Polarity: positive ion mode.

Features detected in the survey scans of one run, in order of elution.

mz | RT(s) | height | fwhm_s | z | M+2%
588.518 | 1003 | 3.2e1 | 4 | - | -
603.525 | 1003 | 2.6e1 | 3 | - | -
597.573 | 1003 | 2.2e1 | 6 | - | -
569.551 | 1003 | 1.9e1 | 4 | - | -
582.570 | 1003 | 4.2e1 | 4 | - | -
586.504 | 1003 | 2.8e1 | 5 | - | -
678.629 | 1003 | 2.4e1 | 5 | - | -
652.627 | 1003 | 2.4e1 | 3 | - | -
706.666 | 1003 | 1.6e1 | 6 | - | -
509.449 | 1003 | 1.4e1 | 5 | - | -
564.520 | 1004 | 5.2e1 | 6 | - | -
644.562 | 1004 | 3.6e1 | 10 | - | -
146.984 | 1004 | 2.9e1 | 8 | - | -
556.553 | 1004 | 1.9e1 | 4 | - | -
662.606 | 1004 | 3.5e1 | 6 | - | -
304.967 | 1004 | 2.3e1 | 4 | - | -
583.551 | 1004 | 2.3e1 | 9 | - | -
532.469 | 1004 | 2.2e1 | 4 | - | -
443.303 | 1004 | 2.2e1 | 3 | - | -
484.453 | 1004 | 1.7e1 | 4 | - | -
550.495 | 1005 | 4.9e1 | 13 | - | -
576.522 | 1005 | 4.5e1 | 4 | - | -
441.294 | 1005 | 3.4e1 | 4 | - | -
485.325 | 1005 | 1.6e1 | 3 | - | -
600.523 | 1005 | 1.4e1 | 3 | - | -
265.958 | 1005 | 5.3e1 | 11 | - | -
562.494 | 1005 | 4.7e1 | 11 | 1 | -
498.481 | 1005 | 2.3e1 | 4 | - | -
528.512 | 1005 | 1.5e1 | 6 | - | -
661.611 | 1006 | 2.3e1 | 2 | - | -
197.973 | 1006 | 1.4e1 | 4 | - | -
638.609 | 1006 | 3.4e1 | 4 | - | -
672.606 | 1006 | 2.4e1 | 9 | - | -
536.494 | 1007 | 4.0e1 | 6 | - | -
129.992 | 1007 | 3.7e1 | 24 | - | -
554.538 | 1007 | 3.6e1 | 7 | - | -
565.525 | 1007 | 2.8e1 | 6 | - | -
642.544 | 1007 | 2.7e1 | 5 | - | -
574.494 | 1007 | 2.6e1 | 12 | - | -
544.088 | 1007 | 2.1e1 | 3 | - | -
677.637 | 1007 | 1.6e1 | 7 | - | -
359.226 | 1007 | 1.3e1 | 5 | - | -
539.129 | 1007 | 5.3e1 | 6 | 1 | -
660.596 | 1007 | 4.2e1 | 4 | - | -
648.609 | 1007 | 4.0e1 | 6 | - | -
621.394 | 1007 | 3.4e1 | 10 | - | -
579.530 | 1007 | 3.3e1 | 12 | - | -
512.498 | 1007 | 2.8e1 | 7 | - | -
534.471 | 1007 | 2.8e1 | 4 | - | -
591.531 | 1007 | 2.2e1 | 3 | - | -
102.088 | 1007 | 2.0e1 | 6 | - | -
103.961 | 1007 | 1.8e1 | 16 | - | -
551.149 | 1007 | 1.7e1 | 3 | - | -
566.531 | 1008 | 5.6e1 | 12 | - | -
582.560 | 1008 | 4.8e1 | 8 | - | -
648.597 | 1008 | 4.8e1 | 10 | - | -
633.581 | 1008 | 3.2e1 | 8 | - | -
182.192 | 1008 | 2.7e1 | 13 | - | -
537.466 | 1008 | 2.6e1 | 4 | - | -
617.540 | 1008 | 2.0e1 | 3 | - | -
514.500 | 1008 | 1.4e1 | 6 | - | -
620.578 | 1008 | 4.8e1 | 6 | 1 | -
630.554 | 1008 | 4.1e1 | 22 | - | -
676.618 | 1008 | 3.7e1 | 5 | - | -
623.589 | 1008 | 3.2e1 | 12 | - | -
647.591 | 1008 | 3.0e1 | 4 | - | -
568.546 | 1009 | 4.3e1 | 3 | - | -
662.618 | 1009 | 4.2e1 | 5 | - | -
593.548 | 1009 | 3.4e1 | 4 | - | -
595.564 | 1009 | 2.8e1 | 5 | - | -
663.428 | 1009 | 2.1e1 | 6 | - | -
542.537 | 1009 | 1.7e1 | 4 | - | -
490.392 | 1009 | 1.5e1 | 4 | - | -
539.414 | 1009 | 1.3e1 | 5 | - | -
604.544 | 1009 | 5.8e1 | 15 | - | -
552.514 | 1009 | 5.4e1 | 11 | - | -
632.563 | 1009 | 5.3e1 | 9 | - | -
596.571 | 1009 | 5.2e1 | 5 | - | -
526.507 | 1009 | 3.5e1 | 14 | - | -
498.472 | 1009 | 2.2e1 | 5 | - | -
556.549 | 1009 | 1.9e1 | 6 | - | -
645.572 | 1009 | 1.8e1 | 6 | - | -
484.446 | 1009 | 1.7e1 | 5 | - | -
544.441 | 1009 | 1.7e1 | 5 | - | -
578.532 | 1010 | 5.6e1 | 19 | - | -
610.578 | 1010 | 3.4e1 | 7 | - | -
650.600 | 1010 | 3.3e1 | 9 | - | -
597.582 | 1010 | 2.3e1 | 6 | - | -
670.570 | 1010 | 2.0e1 | 10 | - | -
557.427 | 1010 | 1.2e1 | 4 | - | -
578.522 | 1010 | 6.0e1 | 8 | - | -
590.531 | 1010 | 5.5e1 | 16 | - | -
538.502 | 1010 | 5.2e1 | 19 | - | -
536.480 | 1010 | 3.9e1 | 3 | - | -
638.622 | 1010 | 3.2e1 | 5 | - | -
547.476 | 1010 | 2.4e1 | 4 | - | -
659.577 | 1010 | 2.1e1 | 5 | - | -
415.248 | 1010 | 1.7e1 | 5 | - | -
622.590 | 1011 | 6.2e1 | 9 | - | -
582.550 | 1011 | 5.5e1 | 4 | - | -
568.550 | 1011 | 4.5e1 | 4 | - | -
607.547 | 1011 | 4.1e1 | 6 | - | -
301.137 | 1011 | 1.9e1 | 11 | - | -
608.573 | 1011 | 6.7e1 | 15 | - | -
618.554 | 1011 | 5.8e1 | 11 | - | -
624.600 | 1011 | 4.5e1 | 11 | - | -
540.517 | 1011 | 3.9e1 | 4 | - | -
567.540 | 1011 | 3.6e1 | 5 | - | -
605.542 | 1011 | 2.5e1 | 7 | - | -
589.502 | 1011 | 2.2e1 | 5 | - | -
640.536 | 1011 | 1.7e1 | 5 | - | -
636.595 | 1012 | 4.8e1 | 3 | - | -
646.583 | 1012 | 4.7e1 | 15 | - | -
688.602 | 1012 | 2.9e1 | 4 | - | -
586.500 | 1012 | 2.1e1 | 4 | - | -
331.199 | 1012 | 1.3e1 | 5 | - | -
522.473 | 1012 | 3.2e1 | 3 | - | -
510.472 | 1012 | 3.2e1 | 8 | - | -
631.534 | 1012 | 2.3e1 | 5 | - | -
686.616 | 1012 | 2.1e1 | 5 | - | -
682.574 | 1012 | 1.9e1 | 5 | - | -
726.634 | 1012 | 1.3e1 | 6 | - | -
634.586 | 1013 | 4.8e1 | 5 | - | -
596.581 | 1013 | 3.9e1 | 4 | - | -
391.269 | 1013 | 3.8e1 | 7 | - | -
546.456 | 1013 | 2.3e1 | 5 | - | -
493.417 | 1013 | 1.7e1 | 4 | - | -
217.102 | 1013 | 1.5e1 | 7 | - | -
414.251 | 1013 | 4.1e1 | 6 | - | -
427.269 | 1013 | 3.9e1 | 4 | - | -
674.604 | 1013 | 3.3e1 | 11 | - | -
229.138 | 1013 | 3.2e1 | 19 | - | -
539.505 | 1013 | 1.9e1 | 8 | - | -
706.656 | 1013 | 1.6e1 | 4 | - | -
362.906 | 1013 | 1.6e1 | 6 | - | -
572.485 | 1013 | 1.5e1 | 3 | - | -
197.978 | 1013 | 1.3e1 | 5 | - | -
664.627 | 1014 | 3.4e1 | 8 | - | -
565.506 | 1014 | 2.9e1 | 10 | - | -
575.376 | 1014 | 2.0e1 | 7 | - | -
185.119 | 1014 | 1.6e1 | 5 | - | -
632.576 | 1014 | 5.3e1 | 7 | - | -
619.566 | 1014 | 3.2e1 | 6 | - | -
501.395 | 1014 | 1.2e1 | 4 | - | -
609.575 | 1015 | 3.3e1 | 19 | - | -
638.618 | 1015 | 2.9e1 | 7 | - | -
647.573 | 1015 | 2.4e1 | 3 | - | -
602.523 | 1015 | 3.3e1 | 3 | 1 | -
583.560 | 1015 | 2.5e1 | 4 | - | -
496.457 | 1015 | 2.4e1 | 8 | - | -
677.611 | 1015 | 1.9e1 | 6 | - | -
698.611 | 1015 | 1.6e1 | 2 | - | -
620.575 | 1016 | 6.4e1 | 4 | - | -
226.948 | 1016 | 5.8e1 | 6 | - | -
591.527 | 1016 | 2.3e1 | 8 | - | -
575.515 | 1016 | 1.6e1 | 4 | - | -
622.581 | 1016 | 5.2e1 | 9 | - | -
618.560 | 1016 | 4.3e1 | 5 | - | -
554.528 | 1016 | 3.7e1 | 4 | - | -
593.539 | 1016 | 3.3e1 | 4 | - | -
520.457 | 1016 | 2.9e1 | 9 | - | -
559.462 | 1016 | 2.2e1 | 6 | - | -
518.430 | 1016 | 2.0e1 | 3 | - | -
359.232 | 1016 | 1.9e1 | 3 | - | -
621.404 | 1017 | 4.2e1 | 6 | - | -
273.163 | 1017 | 3.7e1 | 7 | - | -
536.491 | 1017 | 3.4e1 | 6 | - | -
215.125 | 1017 | 3.1e1 | 3 | - | -
692.656 | 1017 | 2.4e1 | 5 | - | -
626.526 | 1017 | 2.1e1 | 6 | - | -
498.480 | 1017 | 1.4e1 | 5 | - | -
517.409 | 1017 | 1.3e1 | 3 | - | -
637.602 | 1017 | 2.2e1 | 5 | - | -
558.466 | 1017 | 1.9e1 | 8 | - | -
576.509 | 1018 | 4.9e1 | 15 | - | -
952.512 | 1018 | 3.4e1 | 4 | - | -
512.485 | 1018 | 2.6e1 | 4 | - | -
570.441 | 1018 | 2.0e1 | 5 | - | -
442.288 | 1018 | 1.7e1 | 5 | - | -
621.562 | 1018 | 3.1e1 | 3 | - | -
540.511 | 1018 | 3.0e1 | 3 | - | -
681.624 | 1018 | 1.3e1 | 4 | - | -
621.392 | 1019 | 3.6e1 | 7 | 1 | -
193.161 | 1019 | 4.6e1 | 3 | - | -
698.625 | 1020 | 7.9e1 | 3 | - | -
284.176 | 1020 | 6.9e1 | 4 | - | -
376.305 | 1020 | 6.3e1 | 2 | - | -
254.244 | 1020 | 5.1e1 | 3 | - | -
679.649 | 1020 | 4.4e1 | 6 | - | -
249.162 | 1020 | 3.9e1 | 4 | - | -
212.195 | 1020 | 3.7e1 | 4 | - | -
431.303 | 1020 | 3.0e1 | 4 | - | -
198.181 | 1020 | 2.7e1 | 4 | - | -
649.612 | 1020 | 7.3e1 | 4 | - | -
613.451 | 1020 | 5.5e1 | 6 | - | -
341.787 | 1020 | 4.9e1 | 3 | - | -
384.333 | 1020 | 2.0e1 | 3 | - | -
613.441 | 1021 | 5.5e1 | 5 | - | -
650.614 | 1021 | 5.3e1 | 10 | - | -
614.464 | 1021 | 4.3e1 | 4 | - | -
550.507 | 1021 | 4.0e1 | 4 | - | -
393.288 | 1021 | 2.6e1 | 5 | - | -
471.298 | 1021 | 2.3e1 | 4 | - | -
524.488 | 1022 | 3.6e1 | 3 | - | -
577.520 | 1022 | 1.5e1 | 3 | - | -
853.390 | 1022 | 6.5e1 | 6 | - | -
564.509 | 1022 | 6.1e1 | 20 | - | -
144.988 | 1022 | 5.2e1 | 6 | - | -
631.551 | 1022 | 1.8e1 | 5 | - | -
639.601 | 1022 | 1.7e1 | 3 | - | -
507.438 | 1022 | 1.5e1 | 9 | - | -
413.249 | 1023 | 7.1e1 | 8 | - | -
660.605 | 1023 | 4.6e1 | 4 | - | -
609.566 | 1023 | 4.5e1 | 5 | - | -
534.465 | 1023 | 4.1e1 | 6 | - | -
563.497 | 1023 | 3.8e1 | 7 | - | -
1066.492 | 1023 | 3.2e1 | 6 | - | -
545.433 | 1023 | 2.2e1 | 6 | - | -
663.604 | 1023 | 1.9e1 | 5 | - | -
602.523 | 1023 | 4.1e1 | 5 | - | -
526.503 | 1023 | 3.8e1 | 3 | - | -
595.557 | 1023 | 3.5e1 | 3 | - | -
642.550 | 1023 | 3.2e1 | 3 | - | -
215.121 | 1023 | 3.1e1 | 6 | - | -
591.523 | 1023 | 3.0e1 | 3 | - | -
577.510 | 1023 | 2.9e1 | 4 | - | -
702.653 | 1023 | 2.8e1 | 7 | - | -
1021.580 | 1023 | 1.9e1 | 7 | - | -
606.555 | 1024 | 8.1e1 | 17 | - | -
648.601 | 1024 | 7.9e1 | 11 | 1 | -
580.546 | 1024 | 7.5e1 | 26 | - | -
554.528 | 1024 | 4.8e1 | 6 | - | -
129.989 | 1024 | 2.9e1 | 2 | - | -
500.487 | 1024 | 2.5e1 | 5 | - | -
712.632 | 1024 | 1.6e1 | 5 | - | -
355.275 | 1024 | 1.4e1 | 3 | - | -
893.423 | 1024 | 7.2e1 | 9 | - | -
644.572 | 1024 | 4.2e1 | 10 | - | -
540.522 | 1024 | 4.1e1 | 4 | - | -
635.589 | 1024 | 3.5e1 | 7 | - | -
558.473 | 1024 | 3.1e1 | 6 | - | -
593.365 | 1024 | 3.1e1 | 3 | - | -
532.459 | 1024 | 2.6e1 | 5 | - | -
640.521 | 1024 | 2.4e1 | 4 | - | -
537.490 | 1024 | 2.4e1 | 3 | - | -
663.621 | 1024 | 2.1e1 | 7 | - | -
934.462 | 1025 | 5.8e1 | 7 | - | -
624.593 | 1025 | 4.7e1 | 6 | - | -
644.561 | 1025 | 3.6e1 | 6 | - | -
229.141 | 1025 | 3.4e1 | 5 | - | -
628.534 | 1025 | 3.0e1 | 9 | - | -
217.102 | 1025 | 2.3e1 | 8 | - | -
494.453 | 1025 | 2.2e1 | 5 | - | -
582.556 | 1025 | 7.2e1 | 7 | - | -
182.189 | 1025 | 3.5e1 | 16 | - | -
706.682 | 1025 | 2.5e1 | 3 | - | -
704.666 | 1025 | 2.3e1 | 6 | - | -
728.673 | 1025 | 1.6e1 | 5 | - | -
664.408 | 1026 | 6.8e1 | 8 | - | -
636.600 | 1026 | 6.5e1 | 16 | - | -
538.497 | 1026 | 5.1e1 | 6 | - | -
664.629 | 1026 | 4.4e1 | 13 | - | -
1103.657 | 1026 | 3.8e1 | 5 | 1 | -
633.573 | 1026 | 3.8e1 | 9 | - | -
553.509 | 1026 | 2.4e1 | 6 | - | -
561.485 | 1026 | 2.3e1 | 7 | - | -
860.532 | 1026 | 2.1e1 | 6 | - | -
393.273 | 1026 | 1.9e1 | 3 | - | -
680.448 | 1026 | 1.9e1 | 6 | - | -
469.430 | 1026 | 1.3e1 | 5 | - | -
580.537 | 1026 | 7.4e1 | 12 | - | -
578.524 | 1026 | 7.3e1 | 4 | - | -
694.451 | 1026 | 6.8e1 | 6 | - | -
562.502 | 1026 | 5.6e1 | 11 | - | -
524.480 | 1026 | 4.9e1 | 5 | - | -
609.564 | 1026 | 4.7e1 | 4 | - | -
560.477 | 1026 | 3.3e1 | 8 | - | -
600.521 | 1026 | 3.1e1 | 4 | - | -
555.540 | 1026 | 2.1e1 | 10 | - | -
545.443 | 1026 | 1.9e1 | 6 | - | -
605.862 | 1026 | 1.7e1 | 4 | - | -
566.530 | 1027 | 7.8e1 | 27 | - | -
102.133 | 1027 | 3.8e1 | 25 | - | -
579.535 | 1027 | 3.7e1 | 5 | - | -
498.477 | 1027 | 2.4e1 | 6 | - | -
468.437 | 1027 | 1.5e1 | 6 | - | -
714.667 | 1027 | 1.2e1 | 4 | - | -
662.617 | 1027 | 5.3e1 | 10 | - | -
621.573 | 1027 | 3.9e1 | 10 | - | -
672.597 | 1027 | 3.6e1 | 12 | - | -
692.669 | 1027 | 2.6e1 | 4 | - | -
700.614 | 1027 | 2.2e1 | 4 | - | -
454.411 | 1027 | 1.9e1 | 5 | - | -
582.562 | 1028 | 7.4e1 | 19 | - | -
564.517 | 1028 | 6.8e1 | 10 | - | -
632.570 | 1028 | 6.5e1 | 16 | - | -
574.495 | 1028 | 4.4e1 | 9 | - | -
129.993 | 1028 | 3.6e1 | 4 | - | -
659.571 | 1028 | 2.8e1 | 3 | - | -
484.471 | 1028 | 1.8e1 | 3 | - | -
592.546 | 1028 | 7.6e1 | 15 | - | -
638.611 | 1028 | 4.1e1 | 8 | - | -
570.566 | 1028 | 1.9e1 | 5 | - | -
716.644 | 1028 | 1.6e1 | 6 | - | -
548.479 | 1029 | 4.5e1 | 6 | - | -
496.454 | 1029 | 2.8e1 | 5 | - | -
698.178 | 1029 | 2.0e1 | 6 | - | -
720.702 | 1029 | 1.9e1 | 4 | - | -
102.094 | 1029 | 1.8e1 | 4 | - | -
691.657 | 1029 | 1.5e1 | 5 | - | -
634.592 | 1029 | 7.6e1 | 7 | - | -
590.525 | 1029 | 7.5e1 | 9 | - | -
538.503 | 1029 | 6.0e1 | 6 | - | -
158.968 | 1029 | 5.9e1 | 19 | - | -
616.548 | 1029 | 4.9e1 | 9 | - | -
546.473 | 1029 | 3.7e1 | 7 | - | -
649.612 | 1029 | 3.6e1 | 9 | - | -
686.155 | 1029 | 2.5e1 | 6 | - | -
236.972 | 1029 | 1.4e1 | 7 | - | -
111.021 | 1029 | 1.3e1 | 9 | - | -
578.530 | 1030 | 7.2e1 | 5 | - | -
536.486 | 1030 | 5.4e1 | 15 | - | -
562.496 | 1030 | 5.2e1 | 13 | - | -
487.340 | 1030 | 4.6e1 | 12 | - | -
512.489 | 1030 | 3.9e1 | 11 | - | -
642.563 | 1030 | 3.7e1 | 4 | - | -
619.557 | 1030 | 3.5e1 | 9 | - | -
537.876 | 1030 | 1.9e1 | 9 | - | -
700.601 | 1030 | 1.8e1 | 3 | - | -
673.860 | 1030 | 1.3e1 | 4 | - | -
622.588 | 1030 | 7.2e1 | 14 | - | -
552.506 | 1030 | 6.2e1 | 7 | - | -
630.559 | 1030 | 5.0e1 | 9 | - | -
686.605 | 1030 | 3.6e1 | 12 | - | -
567.535 | 1030 | 3.4e1 | 5 | - | -
146.987 | 1030 | 3.3e1 | 5 | - | -
525.492 | 1030 | 2.2e1 | 10 | - | -
217.105 | 1030 | 2.0e1 | 6 | - | -
413.254 | 1031 | 6.1e1 | 7 | - | -
646.579 | 1031 | 6.0e1 | 5 | - | -
576.500 | 1031 | 5.1e1 | 6 | - | -
522.468 | 1031 | 3.8e1 | 7 | - | -
572.492 | 1031 | 2.7e1 | 10 | - | -
393.281 | 1031 | 1.6e1 | 5 | - | -
604.540 | 1031 | 7.2e1 | 6 | - | -
618.549 | 1031 | 6.8e1 | 16 | - | -
273.163 | 1031 | 5.5e1 | 15 | - | -
508.456 | 1031 | 3.8e1 | 3 | - | -
663.598 | 1031 | 2.5e1 | 5 | - | -
542.524 | 1031 | 2.4e1 | 6 | - | -
569.807 | 1031 | 1.8e1 | 7 | - | -
728.655 | 1031 | 1.6e1 | 4 | - | -
616.538 | 1032 | 5.3e1 | 6 | - | -
660.598 | 1032 | 5.1e1 | 11 | - | -
684.164 | 1032 | 4.1e1 | 6 | - | -
539.505 | 1032 | 3.3e1 | 8 | - | -
532.442 | 1032 | 2.9e1 | 4 | - | -
702.624 | 1032 | 2.5e1 | 4 | - | -
639.626 | 1032 | 2.3e1 | 8 | - | -
607.391 | 1032 | 1.6e1 | 5 | - | -
576.516 | 1033 | 6.0e1 | 6 | - | -
644.562 | 1033 | 4.7e1 | 10 | - | -
658.579 | 1033 | 4.1e1 | 19 | - | -
579.529 | 1033 | 4.0e1 | 8 | - | -
698.618 | 1033 | 1.9e1 | 4 | - | -
186.146 | 1033 | 1.8e1 | 9 | - | -
501.323 | 1033 | 1.6e1 | 5 | - | -
265.957 | 1033 | 8.1e1 | 15 | - | -
610.580 | 1033 | 6.2e1 | 8 | - | -
443.304 | 1033 | 5.7e1 | 14 | - | -
552.517 | 1033 | 5.7e1 | 8 | - | -
685.154 | 1033 | 3.5e1 | 9 | - | -
546.462 | 1033 | 3.2e1 | 5 | - | -
732.688 | 1033 | 2.0e1 | 3 | - | -
634.583 | 1034 | 7.2e1 | 34 | - | -
610.590 | 1034 | 5.9e1 | 5 | - | -
595.554 | 1034 | 3.8e1 | 9 | - | -
614.525 | 1034 | 3.6e1 | 10 | - | -
146.984 | 1034 | 3.5e1 | 8 | - | -
677.627 | 1034 | 2.5e1 | 2 | - | -
566.852 | 1034 | 2.2e1 | 8 | - | -
519.431 | 1034 | 1.9e1 | 4 | - | -
612.621 | 1034 | 1.7e1 | 4 | - | -
543.412 | 1034 | 1.3e1 | 4 | - | -
648.593 | 1034 | 5.9e1 | 4 | - | -
568.538 | 1034 | 5.8e1 | 6 | - | -
554.534 | 1034 | 5.2e1 | 8 | - | -
607.553 | 1034 | 4.5e1 | 16 | - | -
678.639 | 1034 | 3.8e1 | 4 | - | -
520.462 | 1034 | 3.8e1 | 7 | - | -
498.878 | 1034 | 2.1e1 | 7 | - | -
693.645 | 1034 | 1.4e1 | 4 | - | -
606.560 | 1035 | 8.1e1 | 37 | - | -
580.537 | 1035 | 7.1e1 | 7 | 1 | -
550.499 | 1035 | 6.0e1 | 23 | - | -
430.894 | 1035 | 5.9e1 | 4 | - | -
548.483 | 1035 | 4.8e1 | 4 | - | -
399.298 | 1035 | 4.7e1 | 11 | - | -
650.621 | 1035 | 4.3e1 | 4 | - | -
822.477 | 1035 | 5.1e1 | 5 | - | -
